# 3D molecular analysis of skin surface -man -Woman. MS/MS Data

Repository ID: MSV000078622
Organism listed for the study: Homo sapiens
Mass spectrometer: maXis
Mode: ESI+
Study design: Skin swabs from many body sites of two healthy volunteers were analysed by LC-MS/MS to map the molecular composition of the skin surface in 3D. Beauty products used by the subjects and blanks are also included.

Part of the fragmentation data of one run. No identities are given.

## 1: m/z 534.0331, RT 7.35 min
111.084, 35 | 177.129, 27
275.215, 39 | 322.249, 27
354.018, 27 | 385.328, 39
457.344, 100 | 457.379, 27
464.913, 33 | 485.914, 29
506.340, 35 | 531.283, 37
532.325, 34 | 532.398, 33

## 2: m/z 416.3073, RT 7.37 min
152.145, 80 | 174.029, 69
205.091, 87 | 242.093, 79
253.161, 79 | 275.156, 66
281.914, 69 | 287.997, 66
318.191, 74 | 321.229, 75
345.231, 80 | 355.289, 72
372.847, 88 | 413.357, 100

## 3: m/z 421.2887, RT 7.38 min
173.077, 14 | 195.133, 20
218.938, 16 | 253.927, 18
285.130, 15 | 353.267, 100
354.082, 18 | 354.273, 15
368.182, 22 | 375.256, 18
400.255, 19 | 419.280, 15
419.309, 15 | 419.745, 18

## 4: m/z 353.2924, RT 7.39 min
111.101, 26 | 135.001, 20
190.135, 23 | 231.091, 23
249.933, 23 | 299.190, 21
301.677, 27 | 310.161, 22
313.295, 22 | 331.303, 100
335.234, 34 | 335.293, 23
351.188, 26 | 351.249, 38

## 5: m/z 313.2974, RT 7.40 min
146.072, 84 | 170.114, 60
238.095, 46 | 268.191, 100
311.166, 62 | 311.249, 80

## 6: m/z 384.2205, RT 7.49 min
120.987, 94 | 135.004, 81
187.008, 48 | 195.112, 74
267.965, 74 | 272.069, 85
306.383, 54 | 327.283, 48
328.188, 87 | 345.186, 100
354.362, 44 | 363.128, 87
364.289, 50 | 381.296, 70

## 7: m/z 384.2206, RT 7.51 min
120.066, 77 | 129.092, 92
218.969, 85 | 225.085, 94
272.072, 92 | 290.917, 77
301.146, 65 | 325.221, 85
327.190, 79 | 343.952, 65
361.019, 58 | 364.263, 77
382.144, 94 | 382.295, 100

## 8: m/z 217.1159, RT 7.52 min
184.107, 100 | 215.021, 90
215.047, 100

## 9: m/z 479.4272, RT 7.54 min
133.085, 72 | 177.113, 91
197.222, 100 | 265.180, 66
283.177, 82 | 285.276, 64
295.120, 52 | 361.159, 57
380.201, 69 | 386.309, 64
413.073, 58 | 459.403, 58
477.234, 57 | 477.330, 54

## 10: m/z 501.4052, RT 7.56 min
144.081, 61 | 226.950, 62
227.129, 73 | 270.138, 100
287.911, 64 | 355.288, 81
375.853, 80 | 389.193, 66
431.282, 59 | 437.249, 72
437.315, 92 | 468.046, 59
469.886, 69 | 499.378, 62

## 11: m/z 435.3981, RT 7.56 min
87.926, 23 | 133.087, 29
196.086, 22 | 221.136, 26
239.152, 100 | 240.154, 30
297.906, 26 | 302.145, 25
341.298, 28 | 349.822, 26
355.299, 32 | 416.084, 23
416.311, 23 | 433.134, 27

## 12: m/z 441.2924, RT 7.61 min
95.087, 82 | 135.081, 86
217.191, 82 | 230.793, 60
327.657, 61 | 359.021, 63
359.244, 65 | 397.122, 72
407.366, 74 | 408.282, 72
410.275, 74 | 438.247, 77
438.276, 100 | 439.243, 56

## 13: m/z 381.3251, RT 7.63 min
107.970, 100 | 175.957, 65
226.155, 93 | 249.258, 62
261.844, 47 | 302.962, 69
310.107, 53 | 313.205, 60
318.800, 47 | 324.206, 80
341.237, 49 | 358.927, 58
377.869, 53 | 379.154, 58

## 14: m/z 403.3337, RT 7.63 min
134.019, 21 | 171.139, 100
172.145, 27 | 221.156, 22
226.889, 17 | 273.053, 21
332.183, 16 | 357.899, 13
364.175, 11 | 379.247, 26
386.328, 19 | 387.914, 12
401.241, 21 | 401.277, 15

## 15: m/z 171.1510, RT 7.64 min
87.099, 73 | 94.939, 100
113.939, 83 | 126.136, 81
128.160, 73 | 150.958, 90

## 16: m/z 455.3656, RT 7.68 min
110.027, 78 | 221.959, 63
265.816, 90 | 289.189, 100
385.258, 68 | 413.266, 76
414.065, 59 | 414.190, 68
423.270, 66 | 431.278, 81
432.266, 66 | 440.383, 86
453.238, 76 | 453.347, 66

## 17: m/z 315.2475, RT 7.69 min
188.079, 61 | 211.980, 100
247.308, 13 | 257.940, 51
294.994, 7 | 313.213, 84
313.361, 55

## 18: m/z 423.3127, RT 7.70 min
166.090, 74 | 172.137, 100
198.969, 61 | 228.116, 74
249.035, 77 | 263.902, 74
295.185, 74 | 357.143, 81
381.295, 70 | 391.212, 96
417.440, 75 | 418.933, 58
421.221, 72 | 421.351, 72

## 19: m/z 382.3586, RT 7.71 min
107.968, 33 | 118.085, 92
135.002, 100 | 226.949, 71
314.862, 43 | 327.211, 63
340.124, 80 | 340.859, 59
347.155, 96 | 365.421, 67
372.285, 73 | 380.294, 82

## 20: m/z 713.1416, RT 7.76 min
190.116, 69 | 226.950, 100
279.169, 70 | 356.094, 69
402.214, 73 | 562.036, 73
604.838, 80 | 675.039, 71
690.415, 86 | 700.514, 87
701.852, 84 | 702.754, 90
710.436, 79 | 710.651, 76

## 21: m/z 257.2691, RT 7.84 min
111.118, 32 | 117.087, 75
121.104, 66 | 125.136, 36
173.157, 96 | 201.180, 100
219.211, 68 | 227.148, 41
231.853, 68 | 255.187, 47

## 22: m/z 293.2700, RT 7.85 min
127.019, 18 | 128.921, 32
142.124, 26 | 143.130, 19
158.120, 30 | 158.959, 20
160.133, 100 | 160.939, 14
161.136, 20 | 215.016, 22
262.102, 20 | 270.872, 31
273.215, 22 | 287.038, 15

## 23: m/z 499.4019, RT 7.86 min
181.011, 63 | 226.952, 82
243.124, 77 | 271.934, 55
276.809, 60 | 332.836, 63
345.260, 100 | 377.100, 68
398.850, 58 | 398.885, 61
457.342, 63 | 458.952, 60
497.310, 84 | 497.365, 55

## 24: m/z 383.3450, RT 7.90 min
75.056, 27 | 115.121, 22
149.134, 20 | 230.745, 20
249.875, 25 | 271.212, 19
277.925, 23 | 303.305, 20
317.746, 23 | 338.339, 100
339.344, 18 | 381.183, 21
381.297, 43 | 381.342, 18

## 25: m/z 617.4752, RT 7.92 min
91.057, 74 | 239.083, 95
257.104, 69 | 333.170, 72
335.141, 75 | 336.253, 72
337.703, 82 | 356.049, 83
437.248, 85 | 442.301, 72
511.407, 75 | 558.395, 71
607.365, 91 | 615.317, 100

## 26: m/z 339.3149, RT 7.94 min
135.002, 48 | 187.011, 38
187.994, 49 | 207.998, 70
239.920, 49 | 252.046, 44
257.116, 68 | 269.142, 39
285.273, 48 | 303.304, 65
317.122, 39 | 322.216, 44
336.402, 32 | 337.109, 100

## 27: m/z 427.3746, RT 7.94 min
133.049, 70 | 149.131, 72
186.948, 85 | 226.952, 64
247.818, 41 | 299.229, 75
338.391, 59 | 359.217, 43
383.236, 66 | 383.377, 52
425.158, 52 | 425.275, 70
425.326, 70 | 425.353, 100

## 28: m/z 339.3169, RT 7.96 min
86.024, 64 | 132.829, 12
135.002, 100 | 219.163, 34
264.118, 80 | 274.112, 88
299.841, 94 | 306.232, 60
319.190, 84 | 321.317, 86
322.301, 52 | 337.146, 66

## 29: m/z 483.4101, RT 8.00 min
125.124, 68 | 147.103, 59
171.113, 64 | 227.130, 73
248.127, 73 | 299.348, 69
427.284, 71 | 452.300, 60
481.228, 59 | 481.256, 93
481.304, 63 | 481.325, 63
481.341, 69 | 481.794, 100

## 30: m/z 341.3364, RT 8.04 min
135.006, 69 | 211.231, 69
225.140, 85 | 270.299, 61
286.768, 11 | 322.031, 54
338.183, 22 | 339.223, 83
339.296, 83 | 339.336, 100
339.417, 24 | 341.333, 67

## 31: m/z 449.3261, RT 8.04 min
171.039, 12 | 183.114, 12
188.104, 10 | 264.925, 12
267.903, 12 | 381.295, 100
382.299, 18 | 383.303, 11
387.839, 14 | 403.275, 11
425.749, 16 | 446.281, 17
447.258, 15 | 447.304, 13

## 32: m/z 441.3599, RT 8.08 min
113.014, 93 | 120.100, 98
166.936, 100 | 187.144, 70
259.082, 86 | 275.115, 73
293.283, 68 | 323.238, 73
368.958, 54 | 394.354, 80
397.212, 68 | 431.279, 89
439.241, 68 | 439.396, 77

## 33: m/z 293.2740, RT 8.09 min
100.077, 25 | 102.093, 30
134.013, 24 | 143.133, 33
159.967, 22 | 160.135, 100
161.135, 27 | 273.211, 26
274.222, 16

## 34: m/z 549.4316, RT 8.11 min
107.967, 73 | 111.050, 80
163.114, 81 | 171.066, 100
188.974, 81 | 217.100, 85
296.329, 70 | 300.878, 73
397.004, 100 | 436.225, 61
481.205, 64 | 528.991, 63
547.157, 73 | 547.351, 71

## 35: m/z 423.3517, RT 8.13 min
121.102, 23 | 135.005, 35
169.050, 37 | 341.303, 22
385.238, 100 | 389.364, 23
401.248, 9 | 408.289, 17
418.903, 18 | 421.211, 28

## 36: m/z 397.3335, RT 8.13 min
135.000, 69 | 219.135, 47
226.956, 62 | 229.032, 76
243.208, 69 | 261.082, 100
270.977, 16 | 273.057, 62
285.224, 51 | 348.791, 38
352.824, 65 | 381.310, 31
384.468, 31 | 395.280, 73

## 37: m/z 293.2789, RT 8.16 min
102.090, 17 | 119.091, 24
137.098, 24 | 140.103, 24
160.096, 28 | 160.133, 100
161.137, 45 | 162.141, 10
206.967, 18 | 226.965, 22
264.805, 22 | 273.221, 24
274.218, 17 | 275.135, 20

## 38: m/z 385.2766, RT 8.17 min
184.884, 63 | 200.791, 92
202.868, 100 | 216.059, 70
263.785, 75 | 272.071, 70
333.052, 67 | 339.346, 72
354.270, 80 | 364.998, 78
368.343, 67 | 383.267, 87
383.297, 78 | 385.281, 97

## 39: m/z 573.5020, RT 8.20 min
267.160, 65 | 298.176, 68
318.053, 70 | 319.147, 50
378.833, 55 | 380.776, 47
415.759, 53 | 528.003, 75
537.589, 72 | 539.352, 49
541.850, 69 | 547.404, 66
559.198, 90 | 571.385, 100

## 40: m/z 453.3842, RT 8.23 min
109.070, 44 | 202.094, 39
223.119, 40 | 225.163, 33
270.978, 43 | 299.279, 36
313.661, 36 | 315.005, 38
337.068, 34 | 384.215, 34
391.339, 70 | 451.216, 34
451.357, 100 | 451.771, 47

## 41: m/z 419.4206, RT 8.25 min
133.087, 66 | 168.978, 47
195.124, 100 | 196.125, 71
269.287, 98 | 269.313, 33
303.222, 72 | 352.895, 36
354.017, 84 | 354.279, 57
359.218, 59 | 371.460, 76
417.052, 78 | 417.151, 64

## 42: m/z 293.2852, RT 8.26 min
117.109, 18 | 123.099, 22
140.109, 19 | 160.135, 100
161.141, 21 | 161.166, 22
203.111, 15 | 211.875, 28
225.198, 18 | 229.037, 14
273.216, 22 | 275.226, 11
283.155, 18 | 291.163, 15

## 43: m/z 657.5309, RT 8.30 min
120.054, 58 | 270.977, 51
303.160, 51 | 359.225, 54
384.199, 54 | 401.218, 100
431.160, 61 | 576.306, 52
582.364, 51 | 590.014, 80
639.440, 89 | 646.524, 65
648.362, 68 | 655.724, 57

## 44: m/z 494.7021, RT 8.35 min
139.046, 88 | 185.913, 82
189.068, 72 | 226.954, 70
275.107, 66 | 282.884, 80
357.233, 88 | 361.945, 62
362.921, 100 | 454.781, 86
471.791, 78 | 475.394, 62
476.080, 62 | 491.361, 70

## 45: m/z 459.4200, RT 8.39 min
112.121, 31 | 127.148, 31
128.154, 31 | 141.164, 59
187.098, 41 | 188.118, 33
276.108, 28 | 313.293, 30
314.326, 29 | 440.406, 30
456.329, 28 | 457.311, 33
457.347, 100 | 457.394, 37

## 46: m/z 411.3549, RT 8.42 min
228.062, 92 | 256.958, 75
266.805, 83 | 270.971, 100
281.143, 73 | 287.025, 65
287.069, 79 | 294.800, 40
323.222, 94 | 364.897, 94
369.239, 60 | 409.223, 67
409.287, 94 | 409.360, 75

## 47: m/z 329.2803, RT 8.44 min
103.923, 38 | 107.968, 71
199.849, 100 | 272.884, 71
286.284, 71 | 290.159, 60
291.798, 85 | 304.319, 67
314.298, 90

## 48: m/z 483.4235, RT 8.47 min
181.123, 21 | 188.090, 7
272.152, 38 | 309.803, 16
355.359, 31 | 387.855, 9
390.795, 26 | 481.259, 100
481.344, 39

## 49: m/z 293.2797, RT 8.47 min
134.039, 27 | 140.105, 17
158.187, 13 | 158.964, 25
160.135, 100 | 161.134, 23
217.027, 19 | 221.109, 23
226.958, 27 | 258.025, 21
273.225, 29 | 274.233, 16
277.180, 14 | 291.227, 23

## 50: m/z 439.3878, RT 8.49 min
202.992, 51 | 246.982, 38
257.856, 57 | 261.904, 57
366.004, 7 | 372.159, 31
396.120, 6 | 416.310, 54
436.245, 34 | 437.231, 100
437.306, 30 | 437.341, 55
437.755, 25

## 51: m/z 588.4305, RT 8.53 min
132.991, 9 | 333.168, 10
471.984, 11 | 497.384, 13
523.496, 10 | 532.853, 13
534.364, 10 | 553.099, 11
554.370, 100 | 554.872, 67
555.370, 28 | 555.887, 15
566.880, 10 | 585.820, 13

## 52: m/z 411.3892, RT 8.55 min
177.991, 42 | 199.979, 58
209.183, 57 | 246.239, 42
280.188, 61 | 327.070, 41
328.882, 55 | 341.170, 63
344.219, 41 | 344.995, 42
357.235, 42 | 371.216, 51
393.342, 49 | 409.201, 100

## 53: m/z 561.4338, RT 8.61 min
121.027, 60 | 178.924, 60
191.030, 55 | 247.124, 58
270.973, 54 | 320.988, 60
357.126, 55 | 409.328, 100
490.271, 65 | 515.926, 55
558.318, 52 | 559.354, 60
559.422, 89 | 559.600, 60

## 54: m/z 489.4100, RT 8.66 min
161.871, 83 | 216.925, 83
226.950, 59 | 233.124, 100
234.122, 59 | 251.134, 78
286.731, 85 | 309.129, 61
353.275, 78 | 362.918, 63
421.076, 65 | 422.788, 100
486.362, 70 | 487.347, 81

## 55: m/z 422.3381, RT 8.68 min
109.098, 96 | 184.887, 61
199.021, 82 | 216.920, 79
222.897, 82 | 269.847, 95
271.232, 82 | 284.911, 82
353.107, 70 | 353.264, 71
375.265, 100 | 419.762, 63
420.109, 70 | 420.353, 77

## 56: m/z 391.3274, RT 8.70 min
104.001, 72 | 120.992, 100
149.027, 67 | 150.030, 89
180.145, 93 | 251.040, 70
252.963, 83 | 256.966, 87
265.959, 83 | 279.173, 96
308.087, 65 | 332.936, 70
380.203, 96 | 387.105, 74

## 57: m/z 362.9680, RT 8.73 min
158.968, 56 | 173.072, 25
194.872, 22 | 202.894, 21
226.911, 13 | 226.952, 100
227.961, 32 | 234.121, 19
286.279, 32 | 301.180, 17
361.105, 43 | 361.139, 24
361.202, 26 | 361.229, 24

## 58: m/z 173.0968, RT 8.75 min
90.083, 100 | 127.959, 83
132.991, 93 | 159.188, 76

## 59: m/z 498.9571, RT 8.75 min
158.970, 21 | 182.898, 17
226.951, 100 | 227.954, 16
228.962, 24 | 270.992, 25
296.903, 18 | 362.922, 39
366.184, 25 | 388.880, 18
458.304, 17 | 463.285, 22
497.232, 21 | 497.262, 24

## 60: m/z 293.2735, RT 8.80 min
89.911, 20 | 120.074, 19
134.106, 15 | 143.124, 17
158.970, 15 | 160.135, 100
161.134, 18 | 178.126, 8
226.950, 29 | 244.802, 8
269.249, 8 | 273.218, 13
274.224, 15 | 291.144, 11

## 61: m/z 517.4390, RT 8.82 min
192.783, 39 | 226.954, 91
242.011, 35 | 243.937, 35
306.932, 39 | 315.006, 37
351.172, 34 | 474.668, 35
481.302, 53 | 514.246, 41
514.323, 44 | 514.414, 100
515.311, 36 | 515.361, 50

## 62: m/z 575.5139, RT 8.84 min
134.999, 38 | 156.028, 47
180.998, 34 | 192.120, 39
245.143, 62 | 255.266, 34
256.279, 39 | 331.163, 34
542.402, 34 | 553.352, 42
563.683, 36 | 573.338, 36
573.410, 100 | 575.510, 38

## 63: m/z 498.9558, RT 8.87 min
158.964, 8 | 180.963, 10
226.953, 100 | 227.957, 8
295.010, 9 | 306.970, 10
320.852, 7 | 343.913, 8
362.922, 18 | 386.939, 11
403.213, 13 | 432.994, 7
497.304, 10 | 497.411, 11

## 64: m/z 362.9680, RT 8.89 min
158.964, 10 | 198.118, 15
201.852, 13 | 226.953, 100
227.955, 10 | 302.129, 13
331.981, 14 | 340.853, 9
346.163, 13 | 360.362, 10
361.065, 11 | 361.113, 9
361.157, 30 | 361.226, 15

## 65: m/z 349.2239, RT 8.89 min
262.101, 67 | 294.063, 58
301.210, 74 | 303.047, 46
309.149, 56 | 314.701, 32
334.673, 100 | 347.168, 86

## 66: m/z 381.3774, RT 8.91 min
96.898, 100 | 106.953, 94
144.137, 67 | 233.272, 85
236.933, 82 | 240.271, 87
254.074, 70 | 298.894, 83
313.048, 72 | 315.224, 72
321.851, 70 | 341.864, 65
364.172, 69 | 379.235, 74

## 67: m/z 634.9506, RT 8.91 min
158.967, 31 | 226.952, 100
294.948, 31 | 362.928, 87
430.912, 95 | 440.767, 35
498.898, 64 | 501.011, 44
566.889, 55 | 592.401, 31
631.451, 47 | 632.463, 53
632.734, 39 | 633.411, 41

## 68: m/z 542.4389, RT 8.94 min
107.970, 43 | 127.110, 34
129.984, 36 | 270.978, 100
336.924, 47 | 362.924, 34
420.148, 33 | 487.325, 33
523.500, 34 | 538.876, 33
539.269, 33 | 540.346, 40
540.411, 33 | 540.856, 44

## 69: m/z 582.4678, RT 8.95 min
134.106, 72 | 157.123, 59
265.870, 69 | 309.993, 62
313.189, 74 | 370.433, 100
430.928, 87 | 511.946, 78
547.361, 62 | 567.059, 85
574.293, 87 | 579.431, 93
580.011, 77 | 580.423, 96

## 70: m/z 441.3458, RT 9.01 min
155.065, 51 | 177.079, 56
226.950, 86 | 288.944, 62
304.968, 47 | 326.055, 53
361.750, 51 | 371.173, 53
388.835, 62 | 394.684, 53
425.836, 53 | 428.443, 50
439.247, 100 | 439.339, 49

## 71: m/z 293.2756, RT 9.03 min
86.990, 8 | 90.984, 11
142.124, 9 | 144.166, 6
158.965, 19 | 160.135, 100
161.138, 8 | 183.172, 8
226.952, 8 | 251.171, 4
256.293, 11 | 273.216, 15
274.220, 8

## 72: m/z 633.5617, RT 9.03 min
111.114, 42 | 158.966, 39
175.138, 39 | 197.227, 39
216.989, 46 | 226.949, 58
255.264, 85 | 270.975, 36
314.318, 69 | 362.926, 100
430.916, 91 | 630.442, 42
630.992, 38 | 631.406, 38

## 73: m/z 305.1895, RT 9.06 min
114.072, 57 | 131.971, 51
138.850, 100 | 139.999, 40
222.217, 58 | 266.172, 15
303.110, 98 | 303.154, 51

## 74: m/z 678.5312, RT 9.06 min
135.004, 95 | 255.981, 63
270.975, 75 | 441.251, 54
469.966, 51 | 472.913, 51
474.940, 100 | 525.933, 55
613.336, 59 | 645.884, 78
658.419, 56 | 663.940, 58
674.988, 71 | 675.494, 54

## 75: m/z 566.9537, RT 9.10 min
158.964, 49 | 198.956, 21
216.922, 21 | 226.951, 42
292.911, 20 | 345.016, 26
362.926, 25 | 430.910, 100
431.923, 30 | 498.921, 25
499.418, 22 | 516.254, 20
530.117, 22 | 565.416, 21

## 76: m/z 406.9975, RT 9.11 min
112.959, 16 | 135.006, 29
192.057, 12 | 218.913, 17
226.952, 16 | 236.939, 19
239.134, 18 | 250.176, 16
268.850, 12 | 270.976, 100
291.153, 12 | 296.902, 13
362.052, 18 | 405.169, 14

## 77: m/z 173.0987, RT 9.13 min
101.927, 52 | 116.111, 94
126.962, 100 | 166.795, 73
167.974, 56

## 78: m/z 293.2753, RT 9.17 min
97.090, 15 | 133.156, 15
138.068, 12 | 158.965, 38
160.134, 100 | 161.133, 14
174.200, 9 | 210.217, 20
226.954, 12 | 226.959, 27
227.039, 4 | 227.186, 9
273.217, 10 | 291.133, 14

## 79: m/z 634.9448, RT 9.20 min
135.129, 20 | 158.966, 47
211.098, 20 | 224.937, 26
226.953, 100 | 294.937, 37
362.925, 59 | 450.981, 22
498.895, 55 | 566.894, 68
631.504, 20 | 632.117, 24
632.325, 41 | 633.437, 31

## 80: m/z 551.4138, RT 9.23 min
158.962, 63 | 308.182, 72
325.162, 100 | 370.194, 67
381.313, 85 | 418.857, 57
481.256, 85 | 485.292, 58
508.227, 61 | 517.061, 73
530.174, 69 | 533.731, 76
536.511, 82 | 549.289, 79

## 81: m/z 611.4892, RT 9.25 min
135.004, 100 | 250.111, 44
252.088, 51 | 265.958, 51
281.980, 55 | 336.925, 67
340.741, 51 | 406.958, 53
474.957, 48 | 528.820, 58
604.447, 52 | 608.995, 67
609.074, 46 | 609.393, 63

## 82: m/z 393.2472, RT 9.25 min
226.944, 69 | 259.125, 98
281.302, 100 | 284.300, 13
291.943, 84 | 302.934, 64
325.238, 60 | 331.186, 44
352.364, 100 | 354.212, 64
355.208, 71 | 391.109, 80
391.187, 89

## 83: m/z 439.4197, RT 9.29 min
233.110, 15 | 265.977, 26
273.111, 14 | 275.246, 19
281.160, 17 | 282.887, 14
301.217, 19 | 306.893, 17
341.147, 19 | 371.165, 14
396.021, 14 | 412.192, 14
437.233, 100 | 439.420, 37

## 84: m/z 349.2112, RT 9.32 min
91.954, 69 | 109.973, 49
247.144, 100 | 264.933, 16
307.252, 42 | 346.663, 40
347.128, 75

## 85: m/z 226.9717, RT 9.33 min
90.985, 38 | 118.970, 34
128.984, 34 | 143.960, 41
158.968, 100 | 165.873, 42
184.983, 45 | 186.013, 63
196.187, 39 | 198.131, 47
201.970, 51 | 214.918, 58
225.115, 55 | 225.148, 62

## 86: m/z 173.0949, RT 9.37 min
159.089, 81 | 161.126, 74
171.053, 100

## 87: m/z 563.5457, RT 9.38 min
142.167, 22 | 197.224, 21
197.250, 24 | 226.955, 100
227.961, 21 | 255.268, 24
256.267, 25 | 294.944, 19
313.311, 31 | 362.931, 56
366.400, 20 | 430.913, 31
561.341, 32 | 561.407, 55

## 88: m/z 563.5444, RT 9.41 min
117.105, 48 | 127.151, 65
158.963, 42 | 176.142, 44
197.227, 54 | 226.950, 93
281.798, 48 | 294.941, 46
298.268, 42 | 337.164, 43
362.934, 100 | 430.913, 89
525.967, 48 | 561.404, 53

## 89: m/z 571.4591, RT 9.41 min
107.969, 19 | 135.003, 20
251.982, 16 | 363.944, 18
393.326, 20 | 406.948, 16
469.928, 17 | 507.316, 27
538.295, 21 | 539.389, 19
568.303, 17 | 569.313, 100
569.499, 16 | 569.853, 25

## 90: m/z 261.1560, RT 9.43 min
125.978, 67 | 135.010, 72
209.950, 95 | 220.966, 84
240.903, 79 | 259.106, 100

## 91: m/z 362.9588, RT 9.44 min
158.964, 27 | 159.978, 15
226.834, 10 | 226.952, 100
227.149, 7 | 227.260, 8
252.873, 13 | 291.153, 13
295.084, 16 | 361.143, 12
361.190, 15 | 361.215, 12
361.241, 17 | 361.318, 6
